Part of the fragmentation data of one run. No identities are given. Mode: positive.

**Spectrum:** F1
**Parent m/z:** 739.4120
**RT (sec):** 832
m/z;rel_int
236.2345;6
241.0799;5
262.2732;8
317.2033;6
336.2012;5
340.2316;11
354.2498;17
456.2905;6
563.4761;7
735.4822;12
736.4854;7
736.5968;18
737.4570;6
737.4935;12
737.5402;21
737.6190;7
739.4130;100

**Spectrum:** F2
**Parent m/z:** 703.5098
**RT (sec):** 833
m/z;rel_int
181.0452;1
335.2200;1
349.1264;1
367.1365;2
368.1454;1
388.2290;1
389.2289;1
405.1849;1
446.1285;1
461.2466;3
463.2663;1
479.2627;7
480.2640;2
517.3124;1
535.3242;1
590.9454;1
591.3866;23
592.3905;8
593.3903;2
594.3959;1
614.2896;1
648.4524;1
701.4372;1
701.5328;2
703.5133;100

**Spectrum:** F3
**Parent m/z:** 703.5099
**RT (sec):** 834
m/z;rel_int
322.1758;1
367.1357;1
423.1979;1
461.2491;2
462.2509;1
479.2627;7
480.2631;3
481.2701;1
535.3251;1
536.3192;1
591.3897;24
592.3911;7
593.3916;1
647.4488;1
648.4565;1
700.6020;1
701.5341;1
703.5139;100

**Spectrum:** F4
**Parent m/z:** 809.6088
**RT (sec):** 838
m/z;rel_int
111.1152;5
128.1029;7
461.2290;3
462.2390;3
534.2626;34
535.2697;100
536.2723;22
537.2772;5
806.5181;6
806.5983;4
807.5366;6
807.6482;4
809.6113;29

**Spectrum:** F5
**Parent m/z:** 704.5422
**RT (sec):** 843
m/z;rel_int
126.1383;6
188.1060;10
190.1196;13
217.1176;9
226.1203;8
227.1048;10
249.1235;7
262.1453;6
276.1642;8
286.1420;7
287.1532;8
290.1441;6
304.1531;25
305.1561;6
322.1650;29
350.1576;26
351.1590;7
434.2874;12
435.2922;8
439.2029;9
448.1286;7
450.1345;11
462.2809;8
463.2771;9
495.2614;6
552.3309;8
574.4109;11
591.3793;21
592.3913;8
663.4508;10
701.4158;8
701.5303;28
701.6454;7
702.4146;7
702.5348;14
704.5434;100

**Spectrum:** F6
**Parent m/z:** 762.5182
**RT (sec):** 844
m/z;rel_int
100.0745;12
101.0726;6
102.1287;22
297.0880;5
354.2394;13
355.2484;8
385.1371;6
439.2007;13
440.1992;10
495.2608;60
496.2660;29
496.3153;13
497.2610;10
551.3243;43
552.3261;17
553.3386;9
607.3922;21
608.3997;11
663.4512;100
664.2847;5
664.4553;67
665.4487;11
725.3750;18
726.3780;14
727.3684;7
759.5769;11
760.5790;11
762.5245;14

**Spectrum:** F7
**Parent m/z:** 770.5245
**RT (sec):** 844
m/z;rel_int
108.0805;100
109.0784;7
155.0145;8
354.2492;7
514.4368;6
538.4253;8
542.7596;9
551.3266;6
628.4339;5
663.4598;25
725.3761;12
726.3809;15
727.3760;16
728.3746;13
766.4024;7
766.6177;6
768.4915;6
770.5165;7

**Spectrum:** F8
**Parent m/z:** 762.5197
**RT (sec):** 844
m/z;rel_int
100.0757;26
102.1258;13
354.2374;8
357.2497;5
376.2317;6
439.2078;21
440.1974;12
441.2012;7
472.3576;7
495.2637;84
496.2685;14
497.2865;6
551.3264;61
552.3298;28
607.3887;23
608.3939;6
609.4105;5
647.4556;6
663.4521;100
664.4568;76
665.4579;13
666.4870;7
725.3719;19
726.3610;10
727.3684;11
759.5574;5
760.5516;5
762.5308;13

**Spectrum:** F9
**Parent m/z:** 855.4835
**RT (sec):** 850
m/z;rel_int
122.0969;3
137.1351;3
146.1125;4
190.1552;4
197.1096;4
198.1275;4
230.9914;3
270.9778;7
317.2041;9
329.0209;7
359.1513;5
387.0311;3
454.2908;5
486.2633;5
530.2409;5
573.2885;3
574.2900;5
581.2416;5
583.2538;30
584.2512;11
585.2519;5
599.2417;3
686.4299;8
742.5243;6
743.5179;11
774.2996;7
787.4294;4
852.4874;4
852.5622;4
853.4639;4
853.7610;4
855.4819;100

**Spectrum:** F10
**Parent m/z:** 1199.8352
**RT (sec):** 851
m/z;rel_int
226.9497;3
537.2674;3
537.3948;100
538.3940;46
539.3929;14
540.3989;3
663.4563;4
665.4589;3
685.4377;20
686.4361;21
687.4371;6
733.3444;4
734.2333;4
856.4899;4
1199.8348;8

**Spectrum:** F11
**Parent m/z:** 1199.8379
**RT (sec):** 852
m/z;rel_int
415.4910;4
537.3941;100
538.3961;26
539.3943;8
540.3945;3
541.4670;3
607.3956;3
608.4093;4
651.3669;5
685.4344;18
686.4352;8
687.4280;7
688.4496;3
1199.8289;11

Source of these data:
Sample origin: Cyanobacteria
Mass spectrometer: maXis
Preparation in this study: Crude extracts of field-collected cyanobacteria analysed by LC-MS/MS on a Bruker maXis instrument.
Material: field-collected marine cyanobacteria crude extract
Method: maXis LC-MS/MS
Study: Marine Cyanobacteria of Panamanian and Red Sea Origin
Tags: cyanobacteria
Repository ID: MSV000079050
